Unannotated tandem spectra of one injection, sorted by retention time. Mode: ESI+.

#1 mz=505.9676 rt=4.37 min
73.027 12
80.053 26
89.058 66
102.066 52
124.078 40
133.083 100
146.092 11
155.096 14
177.109 36
199.122 12

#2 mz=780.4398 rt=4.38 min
89.057 11
133.083 45
155.095 7
177.110 37
199.122 14
221.138 22
243.148 9
777.958 7
778.464 8
780.443 100

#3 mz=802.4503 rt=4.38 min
89.059 4
133.083 15
144.076 3
175.093 4
177.109 10
221.134 6
265.161 5
799.973 6
800.474 4
802.454 100

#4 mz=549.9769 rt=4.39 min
89.058 56
102.066 16
133.084 100
144.074 57
166.087 60
177.109 58
188.101 52
210.114 31
221.136 20
232.128 24

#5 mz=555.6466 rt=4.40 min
89.058 61
102.066 19
124.078 18
133.084 100
144.074 36
166.088 34
177.110 53
188.100 25
210.114 14
221.136 17

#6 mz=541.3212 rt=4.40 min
89.058 66
102.066 17
124.078 27
133.083 100
144.075 37
146.091 15
166.088 31
177.109 58
188.101 21
221.135 23

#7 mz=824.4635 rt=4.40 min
87.041 4
89.058 14
133.083 22
155.095 4
177.108 12
221.136 8
276.153 4
821.996 7
822.497 4
824.467 100

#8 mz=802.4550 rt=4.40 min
89.058 34
131.071 12
133.085 49
155.096 9
166.086 9
177.109 56
199.122 10
221.136 30
265.162 8
802.456 100

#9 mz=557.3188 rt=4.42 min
89.058 58
102.066 21
124.078 22
133.084 100
144.075 42
166.087 33
177.110 52
188.100 29
555.301 31
555.635 33

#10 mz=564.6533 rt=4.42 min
89.058 56
102.066 27
124.078 30
133.084 100
144.074 30
155.096 22
166.087 28
177.109 58
188.101 18
221.135 19

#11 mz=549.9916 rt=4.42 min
80.053 15
87.042 14
89.058 57
102.066 31
124.079 28
133.084 100
144.074 15
146.091 16
155.096 23
177.109 53

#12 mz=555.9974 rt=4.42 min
89.058 58
102.066 23
124.078 23
133.084 100
144.074 30
146.091 12
166.087 26
177.110 55
188.100 19
221.135 17

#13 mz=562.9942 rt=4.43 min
89.058 46
102.065 25
124.078 36
133.083 100
144.074 17
146.091 16
155.097 18
166.087 18
177.110 48
221.135 13

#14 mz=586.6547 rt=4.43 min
89.058 4
133.083 6
144.075 3
166.087 3
177.110 4
188.100 2
343.163 8
584.652 13
584.986 11
586.658 100

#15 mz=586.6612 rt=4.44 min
89.058 14
133.083 22
144.075 10
166.087 8
177.110 13
188.101 7
343.163 11
584.652 13
584.986 9
586.658 100

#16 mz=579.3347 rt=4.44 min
89.058 53
102.066 23
124.078 30
133.083 100
144.074 18
155.096 24
166.087 22
177.109 50
188.101 16
221.136 15

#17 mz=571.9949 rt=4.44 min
89.058 72
102.066 24
124.078 25
133.083 100
144.074 48
166.088 42
177.109 54
188.101 25
221.135 20
569.976 24

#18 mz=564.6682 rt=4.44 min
89.058 57
102.065 28
124.079 40
133.084 100
144.074 15
146.091 16
155.097 22
166.088 12
177.109 46
221.136 14

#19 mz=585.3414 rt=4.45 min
89.058 55
102.066 18
124.079 21
133.084 100
144.075 42
146.091 16
166.088 35
177.110 56
188.100 20
221.136 18

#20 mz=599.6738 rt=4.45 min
89.058 61
124.078 23
133.083 100
144.075 55
166.087 58
177.110 74
188.100 35
210.114 26
221.136 24
596.349 63

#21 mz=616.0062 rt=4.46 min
89.058 4
133.083 9
144.073 5
166.086 4
177.109 4
188.100 3
221.135 2
614.000 11
614.335 12
616.005 100

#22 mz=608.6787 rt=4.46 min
89.058 52
102.065 18
124.078 19
133.083 100
144.074 43
166.086 44
177.108 59
188.099 34
210.113 24
232.125 19

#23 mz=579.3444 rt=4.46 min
80.053 14
89.057 45
102.065 27
124.078 26
133.083 100
146.091 19
155.095 26
166.086 17
177.109 54
221.136 17

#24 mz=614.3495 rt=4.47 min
89.057 46
124.077 24
133.083 100
144.074 45
166.086 54
177.108 54
188.100 33
210.112 21
221.135 23
232.125 20

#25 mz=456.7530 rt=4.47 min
73.027 21
80.052 19
87.042 13
89.058 73
102.065 47
124.078 26
133.083 100
144.073 16
146.090 16
177.108 38

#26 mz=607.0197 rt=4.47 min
89.058 47
102.065 24
124.078 33
133.083 100
144.073 18
155.095 23
166.087 21
177.108 56
188.099 17
221.135 18

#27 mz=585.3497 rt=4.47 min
89.058 50
102.065 18
124.077 22
133.083 100
144.074 52
155.095 21
166.088 37
177.108 50
188.100 26
221.134 15

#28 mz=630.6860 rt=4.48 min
89.055 57
133.080 100
144.070 45
166.083 44
177.104 59
188.095 30
210.107 22
221.129 23
628.660 50
628.996 50

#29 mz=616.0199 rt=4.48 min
89.055 48
124.075 22
133.080 100
144.070 37
166.082 42
177.104 68
188.095 30
221.130 21
613.984 21
614.318 26

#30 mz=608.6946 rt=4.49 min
89.056 46
102.063 26
124.075 30
133.079 100
144.071 13
146.087 16
155.092 21
166.083 13
177.104 48
221.129 18

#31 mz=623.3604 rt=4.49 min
89.056 46
102.063 19
124.075 26
133.080 100
144.070 17
146.087 17
155.092 25
166.082 20
177.104 58
221.128 19

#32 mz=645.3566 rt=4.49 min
89.056 34
133.080 50
144.071 33
166.083 35
177.105 33
188.095 38
210.108 27
254.131 18
643.336 96
643.671 100

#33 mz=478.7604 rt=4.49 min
80.051 20
89.055 95
102.063 34
124.074 27
133.079 100
144.070 41
166.082 28
177.104 55
188.095 20
477.241 46

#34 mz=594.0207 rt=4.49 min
89.056 35
102.062 30
124.074 36
133.079 100
146.087 16
155.091 17
177.105 50
221.130 18
343.153 24
591.302 38

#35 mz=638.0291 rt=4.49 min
89.056 47
124.075 22
133.080 100
144.070 32
155.092 19
166.083 31
177.104 55
188.095 27
210.108 19
221.129 19

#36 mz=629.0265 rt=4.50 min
89.055 61
124.074 25
133.080 100
144.070 43
166.082 49
177.105 59
188.095 37
210.107 19
221.130 24
232.119 18

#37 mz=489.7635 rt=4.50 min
89.055 75
102.063 21
124.075 29
133.080 100
144.070 62
166.083 38
177.104 55
188.095 29
486.994 16
488.248 97

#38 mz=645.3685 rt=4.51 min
89.054 59
124.073 20
133.077 100
144.068 45
166.080 46
177.102 55
188.093 34
210.105 25
643.324 27
643.660 28

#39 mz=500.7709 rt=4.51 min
89.054 33
102.061 11
124.073 11
133.078 45
144.068 25
166.080 26
177.101 26
188.093 13
497.995 13
499.246 100

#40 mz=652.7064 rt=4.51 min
89.054 45
102.061 18
124.073 19
133.077 100
144.068 27
155.090 24
166.079 30
177.101 69
188.092 20
221.126 24

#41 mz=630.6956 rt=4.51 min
89.054 49
124.073 20
133.078 100
144.067 36
146.084 19
166.080 45
177.101 58
188.091 24
210.104 21
221.127 15

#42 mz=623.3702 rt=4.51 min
80.050 12
89.054 62
102.061 26
124.073 36
133.078 100
146.084 16
155.089 28
166.080 12
177.101 62
221.126 24

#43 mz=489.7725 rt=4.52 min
73.024 15
80.049 15
89.054 71
102.061 35
124.073 36
133.077 100
144.068 14
146.085 18
166.080 16
177.102 44

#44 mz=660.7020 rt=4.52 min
89.054 53
124.073 24
133.078 100
144.068 39
166.080 43
177.101 57
188.092 33
210.105 22
221.126 26
658.336 27

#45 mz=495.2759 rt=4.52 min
80.049 17
89.054 68
102.061 31
124.073 31
133.078 100
144.068 39
146.085 13
166.080 27
177.101 57
188.092 19

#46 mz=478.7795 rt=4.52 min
73.024 20
80.050 25
87.039 10
89.054 74
102.061 36
124.073 37
133.077 100
144.067 15
146.084 15
177.102 38

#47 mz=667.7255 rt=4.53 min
89.055 47
102.062 19
124.073 28
133.079 100
155.091 27
166.081 18
177.103 66
188.093 18
199.115 18
221.127 23

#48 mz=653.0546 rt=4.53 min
89.055 55
102.062 26
124.074 25
133.079 100
146.085 20
155.091 24
166.081 14
177.103 55
199.114 12
221.127 16

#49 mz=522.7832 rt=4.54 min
89.055 53
102.062 21
124.074 19
133.079 75
144.069 45
166.082 33
177.104 41
188.094 25
210.106 19
521.262 100

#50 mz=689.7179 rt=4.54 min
89.055 53
133.079 100
144.070 44
166.081 40
177.103 55
188.094 43
210.106 32
687.355 43
687.693 38
688.028 36

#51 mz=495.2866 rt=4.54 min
80.050 19
89.055 60
102.061 30
124.074 41
133.078 100
144.069 35
146.086 19
166.081 23
177.103 44
188.094 16

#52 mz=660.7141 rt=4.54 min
89.055 55
124.074 37
133.078 100
144.069 41
155.091 21
166.082 51
177.103 71
188.094 39
210.105 20
221.127 25

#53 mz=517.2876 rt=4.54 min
89.055 66
102.062 26
124.074 34
133.079 100
144.069 37
146.086 16
166.081 35
177.103 53
188.093 23
221.127 15

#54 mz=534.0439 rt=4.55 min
89.056 17
133.082 22
144.072 12
166.085 10
177.107 12
188.098 7
221.132 5
532.281 24
532.532 27
534.036 100

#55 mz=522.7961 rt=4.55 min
89.057 60
102.064 32
124.077 37
133.082 100
144.072 22
146.089 14
155.094 14
166.085 17
177.107 43
521.274 22

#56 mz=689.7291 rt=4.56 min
89.057 65
124.076 33
133.082 100
144.072 46
166.085 63
177.107 62
188.098 38
210.110 26
221.133 22
232.124 23

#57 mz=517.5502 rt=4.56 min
89.057 58
102.064 30
124.077 29
133.082 100
144.072 29
146.089 14
166.085 27
177.107 46
188.098 17
221.132 15

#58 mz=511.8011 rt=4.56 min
73.026 15
80.051 20
89.057 67
102.064 44
124.076 42
133.082 100
146.089 20
155.094 13
166.085 13
177.107 40

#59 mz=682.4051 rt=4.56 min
89.056 49
102.064 22
124.077 29
133.082 100
146.089 19
155.094 27
177.107 76
199.120 24
221.132 29
265.158 14

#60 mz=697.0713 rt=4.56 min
89.057 49
102.064 19
124.076 18
133.082 100
146.090 19
155.094 26
177.107 69
188.099 17
199.119 18
221.133 26

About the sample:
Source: Homo sapiens
MS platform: maXis
Study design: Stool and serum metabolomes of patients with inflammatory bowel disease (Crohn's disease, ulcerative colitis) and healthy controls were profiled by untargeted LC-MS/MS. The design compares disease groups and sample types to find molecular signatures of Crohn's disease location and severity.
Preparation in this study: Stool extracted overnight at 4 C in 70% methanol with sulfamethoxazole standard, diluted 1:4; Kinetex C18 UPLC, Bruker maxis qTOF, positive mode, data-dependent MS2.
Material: feces
Clinical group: Crohn's disease
Data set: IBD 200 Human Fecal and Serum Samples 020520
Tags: human, fecal, IBD
